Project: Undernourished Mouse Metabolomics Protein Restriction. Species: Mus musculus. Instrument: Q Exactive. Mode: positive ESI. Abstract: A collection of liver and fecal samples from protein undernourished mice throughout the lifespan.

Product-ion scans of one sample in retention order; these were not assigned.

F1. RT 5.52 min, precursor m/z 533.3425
(126.0258,58); (159.1217,11); (199.1541,11); (209.1388,15); (227.1499,15); (319.2513,14); (337.2625,29); (462.2810,100); (480.2921,49); (498.3025,21)

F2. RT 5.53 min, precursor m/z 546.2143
(69.0357,8); (105.0367,100); (107.0524,38); (127.0427,8); (231.0716,4); (267.0943,32)

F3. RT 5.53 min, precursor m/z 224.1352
(58.0671,16); (60.0828,10); (79.0566,24); (91.0570,18); (93.0727,73); (113.9672,7); (119.0527,8); (121.0686,20); (165.0596,38); (224.1349,100)

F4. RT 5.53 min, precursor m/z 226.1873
(81.0724,21); (83.0882,24); (114.9598,32); (115.9677,21); (116.9755,70); (117.9834,100); (143.9635,23); (161.9744,73); (180.1805,36); (226.1868,80)

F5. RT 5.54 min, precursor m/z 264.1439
(123.0841,15); (138.0718,14); (150.0724,24); (151.0799,100); (189.0970,11); (203.1122,10); (218.1371,9); (229.1296,8); (246.1324,26); (264.1436,78)

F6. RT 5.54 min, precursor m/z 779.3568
(136.0798,11); (164.0756,21); (180.1082,16); (211.1294,4); (225.1459,5); (283.1531,8); (303.1797,6); (343.1752,100); (344.1812,6); (591.3336,62)

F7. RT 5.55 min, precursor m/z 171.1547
(55.0562,22); (72.0466,100); (83.0880,27); (89.0736,88); (111.0839,9); (113.0628,5); (125.0996,4); (148.9812,8); (171.1544,96)

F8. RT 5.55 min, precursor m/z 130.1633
(57.0718,7); (74.0259,13); (74.0987,10); (78.0013,2); (84.0831,4); (85.0673,3); (87.0068,14); (88.1148,50); (113.9672,3); (130.1631,100)

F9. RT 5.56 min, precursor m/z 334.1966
(57.0354,25); (59.0512,23); (69.0721,32); (79.0567,23); (95.0884,29); (97.0678,100); (101.0629,55); (109.0682,24); (113.0632,60); (149.0641,27)

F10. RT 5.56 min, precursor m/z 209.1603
(57.0719,19); (68.9991,3); (69.0722,3); (107.0885,4); (121.0684,3); (125.0999,7); (149.0642,3); (153.0957,12); (167.1120,2); (209.1599,100)

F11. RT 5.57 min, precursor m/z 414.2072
(69.0720,5); (95.0884,9); (123.0842,9); (126.0258,33); (151.0800,100); (191.1125,15); (264.1344,4); (271.1764,8); (276.1349,5); (289.1879,9)

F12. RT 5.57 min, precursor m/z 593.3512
(136.0802,14); (164.0764,10); (180.1078,11); (211.1298,11); (212.1374,10); (285.1686,28); (343.1755,50); (344.1827,100); (468.2639,12); (593.3503,79)
